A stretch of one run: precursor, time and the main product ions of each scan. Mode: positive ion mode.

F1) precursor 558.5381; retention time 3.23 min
229.0507/1.000 107.0500/0.374 209.0834/0.368 145.0618/0.328 525.2977/0.280 347.1145/0.261 444.5033/0.255 236.1069/0.252 108.0819/0.240 325.0251/0.237 435.1404/0.237 234.1118/0.234

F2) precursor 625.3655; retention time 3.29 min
622.0290/1.000 623.0323/0.298 540.0068/0.151 468.2496/0.072 477.9902/0.060 558.0175/0.057 541.0095/0.046 593.3329/0.043 393.9696/0.037 475.9936/0.033 455.9896/0.031

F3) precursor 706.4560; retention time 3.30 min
706.4544/1.000 622.0251/0.150 183.1518/0.072 260.1340/0.072 211.1434/0.071 99.0459/0.066 704.3369/0.062 704.2255/0.055 151.0368/0.054

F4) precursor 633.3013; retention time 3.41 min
401.1379/1.000 508.2123/0.933 383.1289/0.475 402.1447/0.402 633.2977/0.402 509.2116/0.381 470.2738/0.140 384.1278/0.124 622.0278/0.120 399.1089/0.117 595.3530/0.098 424.1562/0.083 509.1756/0.077 403.1446/0.070 430.3284/0.070 471.2630/0.070 134.0976/0.069 400.0965/0.067 161.1133/0.064 345.1750/0.064 123.0445/0.064 126.0940/0.061 524.1810/0.060 526.2623/0.059 509.2655/0.058 321.1859/0.052 309.1422/0.050 401.0158/0.049

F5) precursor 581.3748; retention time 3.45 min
456.2879/1.000 581.3727/0.753 331.2009/0.616 457.2862/0.336 152.1040/0.127 332.2032/0.113 271.0976/0.087 150.0868/0.081 245.0896/0.081 133.0687/0.075 180.1044/0.070 245.1304/0.065 364.2407/0.064 330.1900/0.059 457.1659/0.056 216.0847/0.055 273.0913/0.055 131.0327/0.054 253.2004/0.051 156.0760/0.049 229.0853/0.049

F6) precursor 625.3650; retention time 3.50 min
622.0290/1.000 623.0322/0.309 540.0061/0.147 468.2483/0.082 477.9904/0.059 558.0163/0.049 593.3333/0.047 475.9935/0.038 541.0085/0.037 344.1713/0.032 393.9696/0.032

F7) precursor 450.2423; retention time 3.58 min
430.3316/1.000 431.3340/0.368 325.1555/0.364 128.0712/0.227 432.3407/0.085 273.2208/0.063 255.2089/0.060 326.1595/0.053 161.1310/0.044 310.1308/0.031

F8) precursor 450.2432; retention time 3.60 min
325.1548/1.000 430.3294/0.385 326.1570/0.240 431.3340/0.117 310.1333/0.105 273.2210/0.056 128.0714/0.043 450.2401/0.038 250.1093/0.035 251.1179/0.034 161.1311/0.031

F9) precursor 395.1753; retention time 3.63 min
243.0894/1.000 244.0946/0.460 288.1187/0.388 289.1252/0.102 257.0994/0.075 245.0935/0.067 339.2228/0.064 107.0505/0.059 319.1960/0.058 212.9134/0.041 172.0924/0.038 251.0673/0.035 113.9698/0.034 252.0054/0.033 226.1339/0.032 290.1335/0.032 290.1048/0.032 332.9241/0.032 187.0131/0.031 166.0863/0.030

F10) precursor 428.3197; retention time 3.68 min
128.0720/1.000 412.2476/0.319 410.3128/0.244 339.2190/0.216 209.0795/0.207 105.0599/0.203 426.2927/0.195 185.1320/0.189 166.1634/0.187 129.0777/0.183 136.9561/0.183 134.9653/0.179 283.1842/0.179 181.0466/0.177 253.1952/0.175 255.2259/0.171 299.1352/0.171 250.1097/0.169 187.1331/0.167 241.1972/0.167

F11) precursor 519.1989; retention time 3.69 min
519.1921/1.000 473.1831/0.354 367.1398/0.125 107.0496/0.084 474.1903/0.082 368.1486/0.054 413.1404/0.054 400.1506/0.048 229.1615/0.043 123.0411/0.037 153.0629/0.034 180.1075/0.034 108.0569/0.032 475.1991/0.032 279.1170/0.030 250.1302/0.029 339.1316/0.028 167.0682/0.028 223.0976/0.028 252.0942/0.028 337.1214/0.028 375.1795/0.028 179.0343/0.027 294.2060/0.027 398.3523/0.027 181.0523/0.027 335.0418/0.027 371.1660/0.026

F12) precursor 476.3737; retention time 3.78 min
458.3632/1.000 459.3672/0.337 112.0761/0.188 302.1781/0.068 460.3662/0.063 413.2234/0.055 345.2202/0.051 281.2294/0.045 161.1340/0.044 121.0908/0.044 339.2291/0.038 440.3622/0.038 215.0623/0.037 233.0223/0.036 459.2863/0.035 112.0520/0.035 299.2425/0.034 124.1162/0.032 112.1056/0.031 140.1094/0.031

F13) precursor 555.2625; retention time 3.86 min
555.2596/1.000 213.1385/0.080 451.2419/0.051 225.0387/0.048 211.1156/0.047 553.2621/0.045 468.2499/0.044 527.2607/0.043 374.1848/0.041 166.0540/0.039 239.1113/0.037 253.1414/0.036 456.2464/0.036 495.2527/0.034 511.2840/0.034 275.1729/0.033 349.2026/0.033 376.1986/0.032 416.1689/0.030 493.2577/0.030 512.2685/0.030

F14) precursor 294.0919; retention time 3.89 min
149.0150/1.000 220.0536/0.704 151.0123/0.309 222.0490/0.231 185.0844/0.216 184.0749/0.206 192.0563/0.172 182.0954/0.145 177.0096/0.128 248.0484/0.125 164.0252/0.098 162.0534/0.092 221.0616/0.092 150.0218/0.087 192.0247/0.084 116.0668/0.084 157.0911/0.078 115.0561/0.073 156.0437/0.072 170.0599/0.061 213.0789/0.058 105.0707/0.039 140.0500/0.039 142.0403/0.039 142.0607/0.037 153.0274/0.033 194.0617/0.033 203.0489/0.033

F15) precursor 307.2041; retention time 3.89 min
182.1173/1.000 122.0974/0.937 247.1784/0.138 183.1228/0.111 164.1120/0.105 123.1012/0.093 109.0892/0.070 180.1006/0.069 126.0934/0.068 165.1136/0.058 138.0896/0.047 136.1121/0.045 167.0941/0.043 120.0814/0.039 110.0964/0.039 108.0819/0.038 181.1104/0.036 301.1675/0.033 124.1004/0.033 107.0690/0.031

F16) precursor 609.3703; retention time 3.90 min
359.1970/1.000 484.2799/0.942 180.1013/0.556 609.3698/0.535 485.2849/0.369 303.1676/0.169 360.2010/0.135 358.1817/0.083 182.0776/0.071 127.0948/0.066 486.2841/0.064 124.0788/0.062 166.0843/0.061 159.0833/0.059 470.1521/0.054 140.0404/0.052 167.0732/0.046 311.1852/0.046 126.0908/0.044 357.1924/0.044 255.1214/0.044 300.1788/0.044 449.0851/0.043 124.0598/0.042 303.1288/0.042 155.1053/0.041 427.1245/0.041 192.1029/0.040

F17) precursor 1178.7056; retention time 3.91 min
274.0924/1.000 204.0877/0.525 186.0768/0.404 292.1007/0.335 217.0845/0.252 126.0569/0.174 189.0871/0.170 197.0452/0.157 288.1188/0.153 205.0905/0.135 275.0986/0.134 167.0349/0.132 138.0544/0.127 144.0678/0.114 256.0828/0.106 179.0346/0.099 168.0644/0.083 214.0712/0.078 1097.5815/0.073 316.1168/0.070 366.1397/0.065 215.0615/0.060 417.1666/0.055 171.0765/0.049 603.2319/0.047 201.1235/0.047 385.1368/0.047 161.0907/0.046

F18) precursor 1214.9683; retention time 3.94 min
274.0909/1.000 292.1039/0.328 204.0855/0.283 186.0768/0.240 217.0821/0.148 197.0426/0.138 275.0960/0.117 126.0551/0.116 167.0336/0.106 288.1183/0.100 189.0857/0.099 256.0823/0.088 232.0830/0.081 144.0645/0.078 215.0554/0.071 138.0534/0.068 293.1104/0.061 495.1789/0.061 121.0310/0.054 161.0929/0.054 657.2387/0.051 178.0477/0.046 168.0634/0.038 187.0746/0.037 179.0357/0.036 218.0865/0.032 316.1191/0.031 198.0511/0.031

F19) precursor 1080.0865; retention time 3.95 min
274.0905/1.000 204.0851/0.346 186.0765/0.271 217.0842/0.264 189.0894/0.249 292.1054/0.241 167.0321/0.151 126.0568/0.145 196.0610/0.114 138.0535/0.108 275.0989/0.105 144.0669/0.104 215.0584/0.081 293.0999/0.073 256.0886/0.072 161.0955/0.067 316.1163/0.067 214.0681/0.066 127.0573/0.063 129.1047/0.063 197.0485/0.063 514.1766/0.053 179.0316/0.051 205.0904/0.051 226.0693/0.050 495.1805/0.048 172.0535/0.045 168.0629/0.044

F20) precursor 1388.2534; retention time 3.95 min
274.0923/1.000 204.0853/0.443 186.0775/0.406 292.1053/0.398 189.0875/0.184 275.0927/0.122 217.0813/0.112 215.0555/0.106 256.0819/0.104 168.0635/0.101 366.1356/0.099 167.0307/0.087 495.1959/0.084 126.0537/0.080 197.0457/0.078 293.1066/0.070 155.0736/0.061 288.1246/0.061 274.0517/0.061 173.0812/0.060 138.0533/0.058 196.0594/0.053 1358.4967/0.052 1323.7908/0.051 135.0475/0.051 260.1071/0.051 166.0500/0.048 205.0937/0.048

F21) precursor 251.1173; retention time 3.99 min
182.0491/1.000 134.0463/0.498 165.0218/0.144 194.0504/0.090 183.0516/0.064 152.0579/0.051 167.0222/0.044 184.0471/0.041

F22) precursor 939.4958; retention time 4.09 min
571.3258/1.000 549.3434/0.469 572.3332/0.315 550.3499/0.209 446.2462/0.110 425.2580/0.067 573.3381/0.061 300.1880/0.057 447.2406/0.057 448.2481/0.056 551.3504/0.054

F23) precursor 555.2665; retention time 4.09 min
301.1850/1.000 537.2496/0.872 302.1870/0.792 495.2408/0.691 555.2609/0.583 300.1779/0.364 303.1890/0.363 493.2627/0.323 299.1751/0.249 538.2531/0.247 496.2489/0.232 428.2708/0.184 537.1929/0.154 552.3483/0.150 497.2417/0.142 494.2592/0.132 509.2617/0.122 426.2673/0.120 301.1500/0.108 304.1943/0.100 427.2683/0.099 453.2309/0.080 239.1121/0.076 435.2236/0.074 553.3549/0.074 466.2612/0.069 477.2247/0.063 511.2693/0.061

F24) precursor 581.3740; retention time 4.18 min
422.2432/1.000 424.2604/0.991 300.1841/0.628 549.3409/0.595 299.1743/0.489 423.2503/0.479 425.2656/0.284 550.3448/0.206 547.3310/0.176 301.1901/0.173 257.1658/0.162 245.1611/0.144 548.3226/0.093 394.2040/0.089 301.1355/0.084 424.1959/0.082 329.1844/0.080 463.2114/0.066 330.1917/0.061 579.3553/0.060 408.2249/0.059 181.0848/0.057 180.1041/0.056 283.1221/0.055 165.0896/0.054 302.1427/0.054 165.0547/0.054 204.1307/0.053

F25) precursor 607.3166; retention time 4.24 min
464.2168/1.000 465.2257/0.956 480.1277/0.563 589.3058/0.343 315.0491/0.314 466.2309/0.303 481.1323/0.301 299.1387/0.271 421.2301/0.246 301.1516/0.235 166.0843/0.194 346.1877/0.185 348.2105/0.164 407.2145/0.159 590.3074/0.159 333.1817/0.136 406.2123/0.123 197.0787/0.117 392.2007/0.111 405.1958/0.101 572.2731/0.093 480.0757/0.086 393.2200/0.085 422.2445/0.080 348.1752/0.073 289.1555/0.070 255.1247/0.066 120.0778/0.062

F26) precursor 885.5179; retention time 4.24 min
885.5084/1.000 593.3306/0.340 760.4280/0.294 468.2482/0.275 343.1649/0.177 469.2549/0.167 180.1062/0.142 761.4277/0.125 594.3354/0.116 581.3312/0.107 883.4854/0.068 456.2431/0.062 265.0995/0.056 168.1063/0.055 173.0824/0.053 337.1538/0.051 126.0971/0.049 311.1376/0.046 266.1813/0.045 204.0762/0.042 249.1301/0.041 622.0364/0.041

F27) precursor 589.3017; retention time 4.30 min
464.2157/1.000 297.1229/0.402 465.2169/0.245 589.3030/0.163 466.2383/0.159 558.0121/0.159 462.2029/0.098 298.1247/0.089 463.1985/0.080 344.1723/0.074 299.1369/0.070 360.2115/0.053 464.1219/0.048 269.1342/0.047 391.1785/0.046 404.1747/0.040 465.1325/0.040 559.0217/0.040 346.1897/0.035 449.2216/0.034 405.2141/0.033 295.1412/0.032 179.0659/0.031 197.0983/0.030 225.1158/0.030

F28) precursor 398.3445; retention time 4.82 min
398.3412/1.000 98.0972/0.010

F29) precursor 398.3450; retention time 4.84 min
398.3413/1.000 98.0976/0.007

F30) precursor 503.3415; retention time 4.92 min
255.1848/1.000 256.1919/0.368 379.2607/0.104 503.3381/0.079 257.1916/0.064 378.2551/0.050

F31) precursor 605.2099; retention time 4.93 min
480.1291/1.000 481.1333/0.387 406.0941/0.218 479.1182/0.200 315.0511/0.130 605.2113/0.113 478.1094/0.088 339.2211/0.086 407.0992/0.083 126.0935/0.051 215.0673/0.050 463.0855/0.047 315.1329/0.043 420.1139/0.042 297.1255/0.040 316.0475/0.040 167.0502/0.039 289.1540/0.038 482.1339/0.038 180.1028/0.036 462.1131/0.036 155.0691/0.035 181.0483/0.034 253.0847/0.033 435.1312/0.032 432.1079/0.030 434.1512/0.030

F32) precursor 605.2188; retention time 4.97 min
480.1283/1.000 481.1318/0.239 315.0501/0.113 605.2134/0.057 482.1368/0.045

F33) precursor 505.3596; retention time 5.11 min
256.1930/1.000 255.1854/0.781 381.2774/0.221 257.1989/0.215 380.2647/0.181 241.1720/0.086 382.2776/0.076 257.1680/0.044 309.0971/0.031

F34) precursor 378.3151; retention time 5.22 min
305.2955/1.000 332.3080/0.410 378.3115/0.347 306.2950/0.196 334.3208/0.164 333.3055/0.072 95.0602/0.067 240.2694/0.039 331.2214/0.036 335.3258/0.035 317.2965/0.035 334.2818/0.032 307.3097/0.031

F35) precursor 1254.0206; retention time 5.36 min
187.1068/1.000 1254.0090/0.292 129.1016/0.240 316.1509/0.212 155.0741/0.203 209.0909/0.168 298.1434/0.140 1192.3108/0.112 1191.6511/0.099 188.1127/0.095 499.2870/0.091 1149.6176/0.091 1191.9961/0.087 463.2194/0.081 647.3586/0.075 242.1877/0.073 1192.9833/0.067 173.0776/0.066 849.4194/0.065 1035.4935/0.064 213.1103/0.060 850.3495/0.060 347.1947/0.056 428.2513/0.056 579.2755/0.055 849.3797/0.055 646.3371/0.052 511.2620/0.052

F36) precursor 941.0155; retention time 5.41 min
187.1074/1.000 209.0925/0.110 298.1380/0.104 129.1022/0.097 316.1503/0.090 188.1104/0.068 299.1410/0.055 181.0947/0.055 488.2773/0.051 720.3701/0.044 499.2789/0.044 242.1850/0.042 428.2508/0.040 300.1546/0.039 136.0765/0.037 155.1161/0.035 357.1832/0.034 479.1813/0.031 849.3925/0.031 482.2770/0.031

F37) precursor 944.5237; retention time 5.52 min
201.1223/1.000 155.0690/0.130 202.1303/0.125 129.1003/0.107 214.1184/0.089 499.2801/0.082 209.0876/0.068 481.2854/0.068 619.3440/0.064 201.0932/0.060 635.3165/0.058 187.1050/0.056 330.1609/0.055 312.1427/0.053 435.2383/0.053 410.2343/0.050 463.2322/0.049 447.2139/0.048 730.3192/0.048 720.3644/0.047 242.1883/0.047 387.1880/0.044 86.0974/0.042 260.0914/0.041 70.0685/0.040 849.4172/0.040 84.0706/0.040 200.1414/0.040

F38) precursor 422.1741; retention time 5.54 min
263.0817/1.000 309.0850/0.186 281.0919/0.154 264.0874/0.141 206.0791/0.084 310.0910/0.079 291.0748/0.071 282.0961/0.050 241.1933/0.036 234.0740/0.035 376.1613/0.032

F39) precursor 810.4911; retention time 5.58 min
354.1183/1.000 196.0966/0.514 810.4833/0.385 372.1241/0.283 355.1147/0.233 205.1951/0.134 215.1826/0.110 471.3077/0.097 178.0871/0.086 356.1248/0.084 203.1825/0.074 751.2845/0.067 129.1066/0.066 137.1268/0.062 180.1059/0.057 206.2014/0.057 622.0265/0.054 135.1202/0.053 403.1159/0.053 450.6739/0.053 493.3029/0.053 201.1598/0.051 269.1124/0.051 371.2283/0.051 737.3064/0.051 137.0584/0.051

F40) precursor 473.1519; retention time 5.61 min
473.1456/1.000 465.2543/0.173 435.2424/0.115 149.0957/0.108 466.2501/0.088 445.1100/0.086 133.1020/0.071 255.2101/0.070 456.3472/0.069 471.3018/0.067 159.1203/0.065 147.1212/0.060 179.0768/0.057 429.2287/0.057 361.1437/0.056 273.2200/0.055 413.2625/0.052 430.2282/0.051 274.2254/0.048 187.1440/0.045 436.2746/0.044 248.1558/0.043 315.0932/0.043

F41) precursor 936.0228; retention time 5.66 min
201.1221/1.000 499.2836/0.126 202.1283/0.124 312.1647/0.092 500.2173/0.090 86.0978/0.075 155.0690/0.071 387.1321/0.069 599.2840/0.066 137.0614/0.063 428.2498/0.061 173.0848/0.059 176.0351/0.058 209.0890/0.058 242.1828/0.057 136.0766/0.053 331.1533/0.051 129.0986/0.051 683.4154/0.049 313.1013/0.049 140.0821/0.046 849.4003/0.046 584.3553/0.046 398.2207/0.044 213.1188/0.043 464.2489/0.043 447.1870/0.042 181.0948/0.042

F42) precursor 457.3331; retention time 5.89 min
457.3287/1.000 201.1652/0.177 187.1500/0.137 119.0857/0.126 121.1030/0.117 175.1486/0.113 123.0418/0.103 173.1380/0.089 309.1415/0.076 285.1947/0.074 211.1279/0.073 339.2205/0.067 391.1571/0.065 215.1440/0.062 161.1328/0.059 248.1069/0.058 363.2491/0.058 147.1179/0.057 146.0771/0.055 177.1446/0.055 245.0964/0.052

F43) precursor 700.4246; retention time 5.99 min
308.1261/1.000 309.1266/0.169 184.0705/0.141 308.0858/0.108 415.2873/0.060 415.2168/0.049 507.2883/0.048 413.2708/0.047 485.2162/0.043 217.0671/0.042 355.2782/0.041 352.2059/0.040 592.0866/0.039 416.2900/0.038 137.0189/0.037 436.1690/0.037 413.2227/0.036 397.2556/0.036 311.2155/0.035

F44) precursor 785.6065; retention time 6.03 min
357.2797/1.000 358.2826/0.252 339.2699/0.187 340.2701/0.080 321.2567/0.075 375.2924/0.057 359.2845/0.056 247.1732/0.049 147.1158/0.043 149.1333/0.037 184.0736/0.035 209.1586/0.031 135.1212/0.031

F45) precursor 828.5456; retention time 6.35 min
299.2590/1.000 440.2782/0.528 300.2618/0.239 422.2672/0.208 441.2855/0.181 216.0608/0.084 437.1931/0.071 379.2272/0.069 423.2741/0.066 268.2620/0.052 301.2670/0.045 438.1913/0.042

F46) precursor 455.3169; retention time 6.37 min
455.3156/1.000 311.2587/0.241 285.2452/0.228 312.2639/0.114 147.1180/0.107 435.1827/0.101 184.0749/0.081 155.0105/0.076 189.1289/0.066 149.0957/0.062 93.0738/0.058 131.1110/0.049 177.1616/0.049 185.1322/0.046 191.1838/0.046 164.0775/0.045 313.2612/0.043 175.1474/0.042 203.1761/0.041 237.2138/0.040

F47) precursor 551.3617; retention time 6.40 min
180.1024/1.000 136.1148/0.207 181.1073/0.126 435.1788/0.092 301.1877/0.087 124.0770/0.085 299.1777/0.077 549.3765/0.076 426.2717/0.068 540.0084/0.058 453.2076/0.056 303.1754/0.052 494.0037/0.050 300.1869/0.049 190.9621/0.048 425.2772/0.048 355.2035/0.046 393.3374/0.045 277.1020/0.045 161.0936/0.044 413.2797/0.044 493.2695/0.044 309.0979/0.043 119.0858/0.041 549.3113/0.041

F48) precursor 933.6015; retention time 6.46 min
494.3244/1.000 184.0733/0.420 495.3289/0.228 476.3138/0.120 104.1070/0.091 299.2578/0.090 440.2799/0.066 317.9504/0.051 258.1107/0.042 419.2174/0.036 422.2661/0.035 501.3570/0.031 496.2052/0.031

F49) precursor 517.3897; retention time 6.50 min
517.3886/1.000 184.0733/0.277 487.3789/0.270 457.2344/0.134 515.3665/0.125 104.1077/0.089 488.3780/0.085 311.2618/0.082 458.2400/0.070 465.2603/0.052 447.2436/0.038 146.9799/0.033 185.0779/0.033 448.2380/0.026 514.3345/0.025 514.3696/0.024 435.1860/0.023 86.0905/0.022 485.3669/0.022 149.0611/0.018 109.1039/0.018 334.1558/0.018 500.2949/0.018 169.0993/0.017 312.2615/0.017 277.1789/0.017 331.1523/0.017 376.0834/0.017

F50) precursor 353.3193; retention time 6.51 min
353.3192/1.000 309.2975/0.152 104.1111/0.083 265.2659/0.083 319.2549/0.070 136.9295/0.063 337.2649/0.053 213.1659/0.051 310.2552/0.050

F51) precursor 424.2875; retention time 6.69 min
270.1418/1.000 252.2678/0.381 271.1460/0.380 422.1529/0.235 284.1581/0.187 342.1578/0.173 253.2758/0.135 344.1775/0.135 201.0875/0.132 328.1468/0.109 257.1304/0.107 256.1239/0.105 242.1107/0.097 270.2805/0.091 149.0950/0.072 343.1687/0.063 237.1076/0.060 315.1364/0.059 152.0692/0.057 283.1623/0.057 339.2150/0.056 256.0972/0.056 345.1747/0.055 143.0851/0.052 174.0727/0.047 272.1520/0.046 173.1333/0.044 292.1225/0.042

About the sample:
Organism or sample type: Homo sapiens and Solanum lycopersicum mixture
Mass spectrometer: maXis
Serum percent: 50
Material: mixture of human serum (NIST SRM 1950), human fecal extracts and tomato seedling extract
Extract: 70/30 methanol/water, SPE Oasis HLB
Title: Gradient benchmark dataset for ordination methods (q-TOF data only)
